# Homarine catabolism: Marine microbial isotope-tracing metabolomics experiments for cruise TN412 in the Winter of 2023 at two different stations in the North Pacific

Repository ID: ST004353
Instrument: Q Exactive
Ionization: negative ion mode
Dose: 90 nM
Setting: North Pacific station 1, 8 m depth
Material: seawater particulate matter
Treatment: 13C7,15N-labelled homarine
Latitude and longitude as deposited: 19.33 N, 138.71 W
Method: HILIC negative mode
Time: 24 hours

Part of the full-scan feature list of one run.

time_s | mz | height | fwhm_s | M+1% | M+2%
702 | 61.036 | 8.2e4 | 23 | - | -
703 | 214.080 | 1.3e5 | 37 | - | -
703 | 170.996 | 7.4e4 | 26 | - | -
703 | 364.890 | 6.6e4 | 9 | - | -
703 | 311.902 | 6.5e4 | 6 | - | -
703 | 195.939 | 6.4e4 | 14 | - | -
703 | 176.929 | 5.3e4 | 12 | - | -
703 | 196.936 | 4.2e4 | 21 | - | -
703 | 211.278 | 4.0e4 | 31 | - | -
703 | 190.930 | 3.8e4 | 8 | - | -
703 | 256.915 | 3.6e4 | 11 | - | -
703 | 366.887 | 3.3e4 | 10 | - | -
704 | 91.021 | 1.6e5 | 26 | - | -
704 | 209.934 | 1.0e5 | 12 | - | -
704 | 78.966 | 9.7e4 | 11 | - | -
704 | 300.905 | 5.9e4 | 13 | - | -
704 | 287.912 | 5.7e4 | 8 | - | -
704 | 65.013 | 4.7e4 | 7 | - | -
704 | 332.884 | 4.2e4 | 8 | - | -
704 | 211.931 | 4.0e4 | 9 | - | -
704 | 294.888 | 3.8e4 | 7 | - | -
704 | 157.050 | 3.5e4 | 23 | - | -
704 | 138.970 | 2.7e4 | 6 | - | -
705 | 292.892 | 2.0e5 | 9 | - | -
705 | 134.972 | 1.7e5 | 16 | - | -
705 | 235.121 | 5.6e4 | 32 | - | -
705 | 210.914 | 4.0e4 | 7 | - | -
706 | 406.903 | 1.1e5 | 21 | 31 | -
706 | 256.236 | 6.7e4 | 48 | - | -
706 | 262.908 | 5.3e4 | 17 | - | -
706 | 134.960 | 4.6e4 | 24 | - | -
706 | 136.936 | 4.5e4 | 12 | - | -
706 | 143.071 | 4.4e4 | 31 | - | -
706 | 128.034 | 3.6e4 | 6 | - | -
706 | 322.887 | 3.5e4 | 11 | - | -
706 | 156.951 | 3.2e4 | 9 | - | -
706 | 115.920 | 3.0e4 | 8 | - | -
707 | 61.115 | 2.1e5 | 16 | - | -
707 | 195.906 | 4.9e4 | 12 | - | -
707 | 193.014 | 4.9e4 | 9 | - | -
707 | 143.034 | 3.2e4 | 26 | - | -
708 | 84.008 | 7.6e4 | 31 | - | -
708 | 313.931 | 5.7e4 | 19 | - | -
708 | 61.010 | 3.5e4 | 15 | - | -
709 | 121.029 | 1.9e5 | 29 | - | -
709 | 74.993 | 8.7e4 | 22 | - | -
709 | 206.046 | 4.6e4 | 26 | - | -
709 | 148.112 | 4.1e4 | 8 | - | -
709 | 157.011 | 3.8e4 | 7 | - | -
709 | 99.044 | 3.7e4 | 11 | - | -
711 | 80.011 | 5.7e4 | 31 | - | -
711 | 74.961 | 3.5e4 | 7 | - | -
712 | 61.027 | 7.5e4 | 24 | - | -
712 | 79.956 | 6.9e4 | 23 | - | -
712 | 168.024 | 4.2e4 | 13 | - | -
712 | 144.975 | 3.7e4 | 12 | - | -
712 | 272.019 | 3.4e4 | 10 | - | -
712 | 136.891 | 2.0e4 | 9 | - | -
713 | 140.965 | 4.2e4 | 23 | - | -
714 | 127.025 | 4.5e4 | 12 | - | -
714 | 167.057 | 4.4e4 | 49 | - | -
714 | 74.024 | 3.5e4 | 5 | - | -
714 | 273.990 | 3.1e4 | 8 | - | -
715 | 61.003 | 8.4e4 | 12 | - | -
715 | 212.876 | 2.6e4 | 7 | - | -
716 | 187.061 | 4.5e4 | 27 | - | -
716 | 146.965 | 4.2e4 | 14 | - | -
716 | 244.906 | 3.3e4 | 12 | - | -
716 | 328.880 | 2.7e4 | 12 | - | -
716 | 238.889 | 2.6e4 | 5 | - | -
716 | 239.140 | 2.5e4 | 9 | - | -
716 | 163.999 | 2.2e4 | 6 | - | -
717 | 159.066 | 5.5e4 | 12 | - | -
717 | 61.011 | 3.6e4 | 9 | - | -
718 | 180.958 | 4.5e4 | 15 | - | -
718 | 294.904 | 3.7e4 | 11 | - | -
718 | 99.044 | 2.5e4 | 5 | - | -
718 | 148.961 | 2.3e4 | 9 | - | -
719 | 61.017 | 6.9e4 | 13 | - | -
720 | 249.970 | 8.7e4 | 74 | - | -
723 | 65.013 | 4.9e4 | 24 | - | -
723 | 114.935 | 3.6e4 | 21 | - | -
724 | 61.002 | 2.1e5 | 6 | - | -
724 | 115.003 | 7.5e4 | 11 | - | -
724 | 94.992 | 7.1e4 | 35 | - | -
724 | 329.047 | 6.0e4 | 15 | - | -
724 | 127.050 | 3.9e4 | 12 | - | -
724 | 74.024 | 3.9e4 | 6 | - | -
724 | 395.019 | 3.4e4 | 9 | - | -
724 | 207.036 | 3.0e4 | 12 | - | -
725 | 557.134 | 9.3e4 | 9 | - | -
725 | 61.036 | 8.4e4 | 35 | - | -
725 | 135.970 | 4.3e4 | 23 | - | -
726 | 146.058 | 7.2e4 | 12 | - | -
726 | 325.031 | 4.8e4 | 7 | - | -
726 | 145.050 | 4.7e4 | 15 | - | -
726 | 284.268 | 3.8e4 | 18 | - | -
726 | 157.050 | 2.7e4 | 10 | - | -
726 | 136.891 | 2.5e4 | 5 | - | -
726 | 275.100 | 7.1e4 | 9 | - | -
726 | 345.012 | 6.8e4 | 15 | - | -
726 | 352.050 | 4.0e4 | 6 | - | -
726 | 270.082 | 4.0e4 | 7 | - | -
726 | 61.009 | 3.8e4 | 5 | - | -
727 | 167.043 | 9.4e4 | 14 | - | -
727 | 311.037 | 9.3e4 | 13 | - | -
727 | 195.051 | 7.9e4 | 12 | - | -
727 | 337.907 | 7.1e4 | 30 | - | -
727 | 122.032 | 6.2e4 | 21 | - | -
727 | 305.020 | 4.6e4 | 10 | - | -
727 | 150.078 | 4.2e4 | 11 | - | -
728 | 535.152 | 1.0e5 | 8 | - | -
728 | 61.017 | 7.3e4 | 10 | - | -
728 | 128.034 | 4.4e4 | 18 | - | -
728 | 441.038 | 4.4e4 | 8 | - | -
729 | 61.027 | 6.6e4 | 20 | - | -
729 | 609.189 | 5.2e4 | 6 | - | -
729 | 212.018 | 3.7e4 | 15 | - | -
729 | 222.970 | 2.5e4 | 7 | - | -
730 | 141.001 | 8.2e4 | 38 | - | -
730 | 61.010 | 3.2e4 | 10 | - | -
731 | 106.040 | 1.9e5 | 6 | - | -
731 | 377.086 | 7.3e4 | 15 | - | -
731 | 149.067 | 4.0e4 | 14 | - | -
731 | 199.170 | 3.7e4 | 24 | - | -
731 | 226.986 | 3.0e4 | 13 | - | -
732 | 173.045 | 1.1e5 | 19 | - | -
732 | 404.105 | 7.1e4 | 10 | - | -
732 | 228.070 | 3.2e4 | 7 | - | -
733 | 82.960 | 3.2e4 | 12 | - | -
734 | 143.034 | 3.2e4 | 18 | - | -
734 | 123.696 | 2.0e4 | 6 | - | -
735 | 363.091 | 1.3e5 | 13 | - | -
735 | 109.040 | 4.4e4 | 6 | - | -
735 | 131.045 | 4.4e4 | 12 | - | -
736 | 385.073 | 5.2e4 | 12 | - | -
736 | 339.905 | 3.6e4 | 26 | - | -
737 | 61.027 | 6.8e4 | 31 | - | -
738 | 166.022 | 1.6e5 | 19 | - | -
738 | 61.004 | 6.5e4 | 17 | - | -
738 | 234.932 | 3.8e4 | 7 | - | -
738 | 212.876 | 3.2e4 | 9 | - | -
739 | 328.925 | 5.9e4 | 47 | - | -
739 | 312.012 | 2.9e4 | 15 | - | -
739 | 219.051 | 5.2e4 | 9 | - | -
740 | 96.976 | 1.1e5 | 26 | - | -
740 | 346.056 | 4.8e4 | 11 | - | -
740 | 143.071 | 3.3e4 | 10 | - | -
741 | 250.948 | 2.6e4 | 7 | - | -
741 | 216.921 | 2.5e4 | 8 | - | -
742 | 147.029 | 8.8e4 | 53 | - | -
742 | 239.140 | 2.8e4 | 9 | - | -
744 | 262.908 | 1.0e5 | 25 | - | -
744 | 74.993 | 9.2e4 | 39 | - | -
744 | 204.913 | 7.2e4 | 31 | - | -
744 | 235.121 | 5.1e4 | 24 | - | -
744 | 244.906 | 4.9e4 | 27 | - | -
744 | 256.891 | 4.2e4 | 20 | - | -
744 | 78.958 | 2.9e4 | 12 | - | -
744 | 178.934 | 2.8e4 | 9 | - | -
744 | 278.881 | 2.6e4 | 7 | - | -
745 | 234.932 | 4.1e4 | 15 | - | -
745 | 196.935 | 3.5e4 | 14 | - | -
745 | 118.926 | 3.3e4 | 8 | - | -
745 | 182.931 | 2.8e4 | 9 | - | -
746 | 246.930 | 3.1e4 | 26 | - | -
747 | 144.975 | 4.2e4 | 29 | - | -
747 | 272.019 | 3.0e4 | 13 | - | -
748 | 238.889 | 4.3e4 | 29 | - | -
748 | 203.056 | 2.4e4 | 11 | - | -
749 | 195.051 | 8.2e4 | 11 | - | -
749 | 294.904 | 5.1e4 | 23 | - | -
750 | 162.959 | 2.3e5 | 31 | - | -
750 | 175.061 | 4.9e4 | 13 | - | -
750 | 72.992 | 3.8e4 | 30 | - | -
750 | 61.037 | 3.2e4 | 7 | - | -
751 | 122.967 | 2.2e5 | 32 | - | -
751 | 180.958 | 7.0e4 | 24 | - | -
751 | 156.954 | 3.8e4 | 23 | - | -
753 | 61.004 | 6.8e4 | 10 | - | -
753 | 74.024 | 6.3e4 | 25 | - | -
753 | 148.961 | 3.7e4 | 26 | - | -
754 | 188.939 | 1.7e5 | 31 | - | -
754 | 228.932 | 1.4e5 | 27 | - | -
754 | 328.880 | 5.7e4 | 22 | - | -
754 | 135.970 | 3.8e4 | 40 | - | -
754 | 212.876 | 3.5e4 | 7 | - | -
754 | 172.916 | 2.3e4 | 21 | - | -
754 | 210.059 | 8.1e4 | 32 | - | -
754 | 206.046 | 5.8e4 | 14 | - | -
754 | 188.056 | 5.3e4 | 13 | - | -
754 | 138.941 | 3.5e4 | 23 | - | -
754 | 231.981 | 2.7e4 | 5 | - | -
755 | 140.965 | 5.9e4 | 27 | - | -
755 | 212.132 | 4.8e4 | 83 | - | -
755 | 211.278 | 3.5e4 | 11 | - | -
756 | 222.915 | 1.8e5 | 32 | - | -
756 | 215.074 | 1.7e5 | 216 | - | -
756 | 145.050 | 1.1e5 | 12 | - | -
756 | 112.998 | 4.8e4 | 32 | - | -
